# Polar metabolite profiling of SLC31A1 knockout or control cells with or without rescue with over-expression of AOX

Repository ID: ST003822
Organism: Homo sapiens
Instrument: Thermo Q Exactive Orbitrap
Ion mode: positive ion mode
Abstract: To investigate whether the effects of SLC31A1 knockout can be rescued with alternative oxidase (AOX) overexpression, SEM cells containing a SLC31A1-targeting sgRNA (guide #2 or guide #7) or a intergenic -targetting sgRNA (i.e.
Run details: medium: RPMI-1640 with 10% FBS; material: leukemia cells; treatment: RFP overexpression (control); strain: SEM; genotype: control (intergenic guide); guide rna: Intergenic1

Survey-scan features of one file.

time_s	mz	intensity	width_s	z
363	384.150	2.7e4	21	-
363	212.149	2.7e4	9	-
363	536.165	2.6e4	16	-
364	102.051	3.8e4	39	-
364	217.107	3.7e4	121	-
364	170.060	2.9e4	27	-
364	108.044	2.6e4	16	-
366	109.063	3.3e5	22	-
366	140.044	1.4e5	22	-
366	204.106	7.9e4	25	-
366	156.079	6.2e4	18	-
366	576.002	4.7e4	42	-
366	120.070	3.6e4	24	-
366	279.093	2.8e4	21	-
366	218.102	2.5e4	51	-
366	103.052	2.4e4	19	-
367	548.010	2.3e5	21	1
367	107.065	4.1e4	25	-
367	846.896	3.5e4	19	-
367	182.190	3.0e4	16	-
367	354.119	2.7e4	58	-
367	157.065	2.7e4	15	-
369	364.988	2.6e5	80	1
369	104.053	2.3e5	22	-
369	84.044	1.7e5	48	-
369	119.082	1.6e5	40	-
369	137.045	1.5e5	25	-
369	151.058	4.9e4	18	-
369	250.109	4.1e4	21	-
369	452.927	4.0e4	24	-
369	154.044	3.5e4	98	-
369	150.052	3.3e4	21	-
369	178.086	2.7e4	12	-
369	236.113	2.7e4	49	-
369	722.505	2.7e4	48	-
369	191.027	2.6e4	48	-
369	151.087	2.6e4	12	-
370	352.014	8.6e4	73	-
370	258.080	3.7e4	31	-
370	90.547	3.5e4	9	-
370	382.015	2.5e4	43	-
372	477.949	1.6e5	15	1
372	157.079	3.9e4	19	-
372	584.015	2.8e4	12	-
372	156.020	2.4e4	19	-
373	450.932	3.0e5	24	1
373	100.112	3.0e5	122	-
373	141.066	1.6e5	21	-
373	466.906	8.4e4	22	-
373	311.179	4.6e4	70	-
373	184.108	4.4e4	16	-
373	268.104	4.2e4	33	-
373	217.082	2.8e4	15	-
375	159.076	1.5e5	18	-
375	183.102	2.6e4	45	-
375	462.361	2.4e4	13	-
376	353.005	5.1e4	73	-
376	681.476	3.0e4	30	-
378	350.001	7.8e4	80	-
378	346.978	3.4e4	65	-
378	335.105	2.4e4	36	-
379	182.067	1.9e5	18	-
379	191.164	2.5e4	55	-
381	178.123	2.1e5	34	1
381	382.999	4.1e4	76	-
381	118.123	3.9e4	31	-
381	198.062	3.2e4	10	-
382	345.086	5.7e4	49	-
382	90.547	3.3e4	8	-
382	282.119	2.6e4	13	-
384	117.085	2.5e4	22	-
384	569.171	2.4e4	43	-
385	152.057	9.2e4	17	-
385	162.112	7.2e4	22	-
385	147.076	2.8e4	20	-
385	414.028	2.7e4	14	-
387	146.045	4.2e4	21	-
387	414.042	2.5e4	12	-
387	90.108	2.5e4	15	-
388	90.091	2.2e5	14	-
388	413.982	6.9e4	29	-
388	414.034	5.1e4	26	-
388	188.055	3.9e4	15	-
388	204.134	3.3e4	17	-
388	212.149	2.5e4	39	-
390	102.128	2.8e5	33	-
390	188.128	1.4e5	26	-
390	184.006	4.0e4	82	-
390	199.984	3.6e4	61	-
391	398.975	6.8e4	38	-
391	236.149	3.3e4	27	-
393	161.165	1.9e5	24	1
393	173.165	4.2e4	18	-
394	286.104	4.6e4	20	-
394	153.042	4.4e4	83	-
394	202.119	3.3e4	30	-
396	168.123	2.5e4	39	-
397	230.175	2.4e4	12	-
399	148.097	1.0e5	27	-
403	459.974	1.1e5	57	-
